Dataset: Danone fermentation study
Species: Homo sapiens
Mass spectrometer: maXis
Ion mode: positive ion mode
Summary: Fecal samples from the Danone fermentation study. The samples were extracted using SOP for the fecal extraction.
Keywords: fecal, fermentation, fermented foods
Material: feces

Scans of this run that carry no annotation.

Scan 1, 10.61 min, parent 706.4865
706.487 100
704.833 7
365.136 6
704.503 6
679.467 3
117.089 3
267.178 2
409.267 2
99.079 2
505.335 2
233.176 2
496.335 2
621.420 2
467.312 2
305.868 2
286.862 2
447.297 2
438.286 2
699.163 2
563.382 2
215.146 2
496.834 2
389.251 2
247.829 2
175.132 1
467.814 1
325.217 1
186.122 1
87.043 1
81.031 1
699.503 1
380.242 1
366.141 1
554.369 1
525.353 1
409.768 1

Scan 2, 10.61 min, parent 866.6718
866.673 100
863.673 4
862.587 3
864.684 3
863.574 3
864.568 2
581.435 2
583.436 2
802.900 2
862.932 2
795.564 2
865.097 2
862.260 2
283.263 1
87.042 1
243.283 1
737.386 1
779.616 1
513.331 1
863.305 1
643.459 1
292.244 1
309.194 1
860.938 1
215.146 1
422.293 1
863.160 1
702.496 1
117.089 1
582.418 1
639.427 1
861.928 1
133.096 1

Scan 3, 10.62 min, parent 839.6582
839.662 100
310.277 4
309.274 4
836.579 3
837.671 3
837.625 3
682.628 3
836.721 3
87.046 2
664.624 2
835.715 2
262.250 2
178.159 2
835.593 2
837.552 2
836.535 2
558.422 2
706.490 2
682.574 1
821.565 1
215.166 1
286.848 1
776.258 1
557.409 1
836.648 1
201.057 1
822.489 1
836.121 1
101.070 1
419.253 1
821.904 1

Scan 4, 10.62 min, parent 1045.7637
1045.757 100
853.595 29
389.261 27
737.494 26
621.430 26
795.554 20
505.340 20
563.371 18
1043.786 17
679.459 16
447.289 16
1044.237 16
87.043 13
854.590 12
680.457 11
911.634 11
622.435 11
735.477 10
796.548 10
1037.743 10
912.636 10
1028.722 9
1043.304 9
738.493 9
371.243 9
157.104 9
81.029 8
1024.726 8
970.706 8
1026.684 7
970.657 7
1030.884 7
97.065 7
969.672 7
233.174 7

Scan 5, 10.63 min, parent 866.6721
866.672 100
864.589 4
862.264 3
862.620 3
864.649 3
500.329 2
863.576 2
863.669 2
862.940 1
706.173 1
706.457 1
467.323 1
850.091 1
764.496 1
581.416 1
865.100 1
283.270 1
501.338 1
551.313 1
864.937 1
726.211 1
250.254 1
854.806 1
564.412 1
704.625 1
797.565 1
864.755 1
369.247 1
619.419 1
731.513 1
795.578 1

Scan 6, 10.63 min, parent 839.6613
839.659 100
309.282 6
310.283 4
835.719 3
682.641 3
837.637 3
820.546 3
262.251 2
836.634 2
835.676 2
821.545 2
706.493 2
836.719 2
280.267 2
835.625 2
837.597 2
87.047 2
664.617 2
821.880 2
837.232 2
837.512 2
835.574 1
298.272 1
836.126 1
443.781 1
380.748 1
456.415 1
354.267 1
371.257 1
555.383 1

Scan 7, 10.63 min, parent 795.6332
795.632 100
793.496 15
175.132 10
117.092 9
496.838 8
438.294 8
679.461 7
467.314 6
496.328 6
525.354 6
505.342 6
363.910 6
115.075 6
737.505 5
583.895 5
409.267 5
554.867 5
233.180 5
310.282 4
99.079 4
583.393 4
309.278 4
554.372 4
563.387 4
793.594 4
157.123 4
792.533 4
87.042 3
791.530 3
380.250 3
699.982 3
389.253 3
306.207 3
447.294 3
513.366 3
244.171 3

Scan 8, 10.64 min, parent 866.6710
866.673 100
864.592 6
863.669 5
864.671 4
863.580 4
862.590 3
803.891 3
803.218 2
862.252 2
101.096 2
864.946 2
90.976 2
233.174 1
861.949 1
495.341 1
863.266 1
753.362 1
864.991 1
445.337 1
762.570 1
862.945 1
863.986 1
865.120 1
311.226 1
587.321 1
643.438 1
500.321 1
583.422 1
862.494 1
862.707 1
528.330 1
612.429 1
789.628 1
864.423 1
865.042 1
862.656 1

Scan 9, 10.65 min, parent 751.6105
751.607 100
748.515 19
749.509 14
749.838 11
749.583 10
465.337 6
511.437 4
309.285 4
706.137 4
175.131 4
706.489 4
725.489 4
748.621 3
222.136 3
749.040 3
683.465 3
116.070 3
706.814 3
233.165 3
748.180 3
445.252 3
328.227 3
747.562 3
340.027 3
385.256 3
702.142 3
364.243 2
488.161 2
749.438 2
198.126 2
488.834 2
498.363 2
574.410 2
725.445 2
737.511 2

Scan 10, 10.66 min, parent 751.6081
751.611 100
749.519 12
749.604 8
749.837 8
748.513 6
706.821 5
310.285 4
706.490 4
725.501 4
725.847 4
749.190 4
747.512 3
679.476 3
748.778 3
258.865 3
748.214 2
748.579 2
109.098 2
745.171 2
273.180 2
165.028 2
749.764 2
326.160 2
338.110 2
331.227 2
702.491 2
706.154 2
733.126 2
734.452 2
351.200 2
412.249 2
467.352 2
749.999 2
89.062 2
244.161 2
725.267 2

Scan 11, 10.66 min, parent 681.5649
365.137 100
681.565 48
337.105 43
366.139 27
338.114 14
679.468 9
678.417 6
495.260 5
664.463 5
679.546 5

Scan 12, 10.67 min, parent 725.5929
725.593 100
685.440 19
706.152 12
706.487 9
686.440 6
723.494 6
706.820 5
723.178 4
707.164 3
723.576 3
723.842 3
722.523 3
687.438 2
87.044 2
81.029 2
115.073 1
117.093 1
337.102 1
175.133 1
688.461 1
706.429 1
495.258 1
561.359 1

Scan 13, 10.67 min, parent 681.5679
365.136 100
681.565 60
337.106 60
366.140 22
338.106 17
678.411 11
679.454 7
663.456 4

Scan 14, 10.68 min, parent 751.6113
751.610 100
749.505 9
749.599 8
749.844 6
748.500 6
748.606 5
309.280 5
725.516 3
726.165 3
310.286 3
644.446 3
747.581 3
716.503 2
749.024 2
706.826 2
271.230 2
471.294 2
725.481 2
749.379 2
466.348 2
474.287 2
725.318 2
641.781 2
749.440 2
331.214 2
425.781 2
750.049 2
337.103 2
680.272 2

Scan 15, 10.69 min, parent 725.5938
725.592 100
685.439 17
706.489 16
706.155 9
686.440 9
723.840 8
723.498 7
723.171 6
706.823 5
87.043 4
687.443 4
200.121 3
229.143 3
707.158 2
724.003 2
723.564 2
186.122 2
157.124 2
722.644 2
722.177 2
707.484 2
283.263 2
723.613 2
706.433 2
215.152 2
718.158 2
722.513 2
81.031 2
255.159 2
273.179 1
664.458 1

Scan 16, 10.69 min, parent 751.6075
751.607 100
748.503 9
749.597 4
749.506 4
749.840 4
337.117 3
747.869 3
469.299 3
749.174 3
748.650 3
748.868 3
706.479 3
87.040 2
748.590 2
707.164 2
471.307 2
706.160 2
749.014 2
750.016 2
465.341 2
137.109 2
697.423 2
99.078 2
747.465 2
749.961 2
747.576 2
748.187 2
183.067 1
565.396 1
216.883 1
331.204 1

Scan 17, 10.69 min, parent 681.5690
365.137 100
681.566 54
337.106 45
366.140 23
338.110 14
663.454 7
678.418 6

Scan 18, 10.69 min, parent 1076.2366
1076.233 100
1073.767 14
1074.235 13
1047.731 12
1048.248 9
87.045 8
186.124 7
1073.243 6
803.567 4
1071.495 4
422.262 4
1049.261 4
1052.716 4
1074.144 4
1023.714 3
507.343 3
881.562 3
699.457 3
803.233 3
997.187 3
258.163 3
878.716 3
81.032 3
117.091 3
1007.058 3
347.162 3
1016.788 3
1027.825 3
1016.213 3
1027.303 3
1073.886 3
679.481 2
749.470 2
1025.714 2
1053.558 2
316.202 2

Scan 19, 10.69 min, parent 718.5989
283.263 100
715.815 84
718.596 76
716.153 46
715.490 39
403.243 38
716.491 36
87.042 23
716.559 21
337.106 19
716.831 19
715.545 17
495.259 14
175.132 12
431.288 12
117.092 10
261.171 9
133.080 9
284.269 9
716.436 9
99.081 9
200.118 9
404.259 9
715.331 8

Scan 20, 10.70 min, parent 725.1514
725.154 100
685.437 53
723.165 32
706.149 31
706.493 30
723.500 27
686.443 26
87.044 16
723.571 11
706.825 11
200.121 10
663.452 7
721.506 7
81.031 6
721.854 6
283.264 6
721.534 6
707.154 6
215.145 4
101.069 4
273.194 4
389.262 4
664.466 4

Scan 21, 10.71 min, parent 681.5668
365.137 100
681.569 74
337.107 47
366.139 22
338.106 11
678.410 8
551.333 7
663.468 5
679.549 5
367.143 4

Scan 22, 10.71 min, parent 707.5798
365.138 100
707.581 69
705.479 45
447.295 43
467.308 42
117.090 39
705.804 37
704.837 37
438.291 34
705.161 34
305.874 32
366.137 31
563.381 31
704.502 27
363.917 24
389.260 23
267.179 22
496.327 21
409.270 20
621.416 20
505.333 20
679.458 18
99.081 17
525.353 17
247.831 16
175.129 16
705.553 15
306.212 15
680.473 15
699.495 14
101.098 14
344.900 14
496.832 13
705.750 13

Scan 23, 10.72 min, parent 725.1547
725.155 100
685.437 46
723.508 27
706.491 21
87.043 16
686.444 15
706.150 15
723.166 14
706.821 6
723.597 6
175.131 5
283.261 5
722.507 5
469.349 5
203.129 5
81.030 5
721.513 5
200.122 4
722.582 4
101.097 4
157.099 4
687.440 4
229.143 3
233.177 3
707.143 3
721.642 3
284.276 3

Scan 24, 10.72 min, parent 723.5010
685.439 100
723.500 58
283.265 55
87.042 37
720.637 34
721.504 32
721.645 24
686.438 20
284.271 17
706.498 17
721.848 15
706.176 15
203.130 12
721.133 12
200.118 11
447.294 11
469.339 10
306.214 10
467.321 10

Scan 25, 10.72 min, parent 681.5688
365.137 100
681.569 89
337.106 51
366.139 20
678.407 9
338.106 8
663.460 8
664.473 6

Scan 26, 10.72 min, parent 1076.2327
1076.233 100
1073.265 16
1074.273 15
1073.758 13
87.041 5
1052.746 5
1048.254 5
117.088 4
1049.218 4
1053.738 4
175.132 4
337.113 3
1074.165 3
1073.539 3
1072.242 3
1054.213 3
1047.735 3
1073.666 3
200.113 3
1027.858 3
359.201 3
1030.727 3
1072.940 3
1038.242 2
289.206 2
270.711 2
314.236 2
678.460 2
796.551 2
1072.690 2
229.144 2
990.705 2
1011.423 2
1073.146 2
423.510 2

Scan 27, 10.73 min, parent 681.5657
365.136 100
681.568 95
337.105 55
366.141 26
338.109 10
678.408 9
679.559 8
551.338 6
663.469 5
679.447 5

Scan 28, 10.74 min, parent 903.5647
903.567 100
901.610 68
519.244 42
899.959 39
460.233 39
606.282 38
520.253 33
899.624 28
505.225 20
900.641 19
900.697 19
900.293 18
899.704 15
461.231 14
635.291 14
492.260 14
900.340 14
559.528 12
533.256 10
594.277 10
878.602 9
522.260 9
548.289 9
636.280 9
459.220 9
547.272 9
560.532 9
549.269 9
886.562 9
434.239 8
786.566 8
900.882 8
493.260 8
521.250 8
900.154 8
900.974 8

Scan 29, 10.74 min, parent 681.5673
681.569 100
365.137 94
337.106 50
366.143 21
338.109 7
367.142 6
663.452 6
678.412 4
679.420 4

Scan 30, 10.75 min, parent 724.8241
724.819 100
685.441 39
686.446 25
723.175 23
87.042 17
283.266 14
722.522 12
706.494 10
706.164 9
721.516 8
284.261 7
475.294 6
417.250 5
203.130 5
175.131 5
389.252 5
233.175 5
371.235 5
721.638 5
200.121 5
661.447 5
679.463 5
496.843 4
81.030 4
267.180 4

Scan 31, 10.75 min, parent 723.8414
283.265 100
685.436 81
723.842 54
720.631 30
87.042 30
686.445 24
721.498 22
284.268 19
721.582 16
721.630 15
720.502 15
117.093 13
380.251 11
437.296 10
81.030 9
718.501 9

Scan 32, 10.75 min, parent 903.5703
903.566 100
901.613 57
899.634 52
899.957 43
606.290 37
900.292 34
520.249 33
519.247 30
460.235 28
900.632 25
461.232 25
560.520 21
587.543 21
492.251 20
559.519 19
635.279 17
505.233 16
816.081 16
900.690 15
900.148 14
521.259 13
899.272 13
233.174 12
547.273 12
629.449 12
803.554 12
899.124 11
506.227 11
226.946 10
431.192 10
757.522 10
158.969 10
815.573 10
87.045 9
865.271 9
101.070 9

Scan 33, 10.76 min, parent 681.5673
681.568 100
365.136 70
337.104 43
366.141 17
338.111 8
678.414 6
679.424 5
663.466 4

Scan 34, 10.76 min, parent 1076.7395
1076.737 100
1073.756 14
1074.256 12
1074.746 9
87.043 7
1073.266 7
1047.713 4
1053.219 4
1052.727 4
1030.234 3
765.498 3
187.134 2
1073.682 2
124.006 2
770.512 2
625.409 2
175.127 2
1037.523 2
255.158 2
804.224 2
997.333 2
1056.136 2
227.128 2
833.501 2
902.574 2
1027.731 2
1054.237 2
701.393 2
1074.889 2
186.128 2
313.197 2
534.331 2
908.680 2
937.140 2
503.322 2
545.363 2

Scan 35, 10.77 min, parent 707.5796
365.137 100
707.580 96
366.145 24
705.803 21
305.872 14
705.478 14
704.831 12
496.338 11
467.317 10
99.081 9
705.180 8
704.501 8
267.174 8
101.093 8
389.245 8
331.209 7
705.561 7
273.190 7
563.377 7
313.204 7
447.300 6
467.804 6
564.381 6
345.242 6
554.384 6
704.978 6
383.262 6
409.270 6
525.348 5
705.881 5
81.031 5
679.455 5
186.125 5
621.429 5
366.100 5
706.048 5

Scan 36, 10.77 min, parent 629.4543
629.456 100
233.076 49
626.416 11
627.448 4
337.114 4
625.908 3
274.191 3
85.103 3
130.078 3
627.503 3
612.435 3
553.864 2
397.385 2
146.093 2
483.212 2
527.356 2
559.868 2
593.351 2
627.111 2
95.086 2
223.164 2
410.092 2

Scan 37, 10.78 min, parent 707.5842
707.582 100
365.136 56
705.476 14
447.295 13
704.492 13
705.816 9
366.143 8
705.181 8
81.031 8
99.079 5
706.028 5
438.297 5
389.268 5
704.152 5
679.461 5
267.183 5
157.103 5
487.340 5
228.817 4
438.785 4
87.044 4
244.171 4
215.144 4
467.296 4
704.823 4
302.722 3
286.861 3
387.250 3
287.189 3
117.089 3

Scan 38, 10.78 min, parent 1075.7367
1075.734 100
1073.248 28
1073.756 27
87.042 12
1053.229 9
1052.713 8
1072.273 6
447.269 5
1068.864 5
81.032 4
679.455 4
215.144 4
706.146 4
1071.783 4
117.093 4
923.632 4
1001.178 4
372.239 4
506.292 4
1017.353 4
430.308 4
1049.292 4
1054.241 4
719.498 3
851.265 3
1072.085 3
1073.450 3
365.126 3
699.904 3
341.190 3
331.221 3
764.012 3
850.064 3

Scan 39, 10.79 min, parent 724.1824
685.441 100
283.264 63
686.444 49
87.044 42
724.186 40
722.514 35
720.641 25
563.371 20
117.089 20
467.305 17
721.514 17
364.249 16
525.345 16
284.269 15
721.592 15
244.170 14
719.501 14
267.173 14
587.559 14
721.644 14
247.827 13
687.437 13
554.368 12

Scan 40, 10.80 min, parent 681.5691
681.568 100
365.137 76
337.106 48
366.141 18
338.108 6
679.420 5
678.399 4
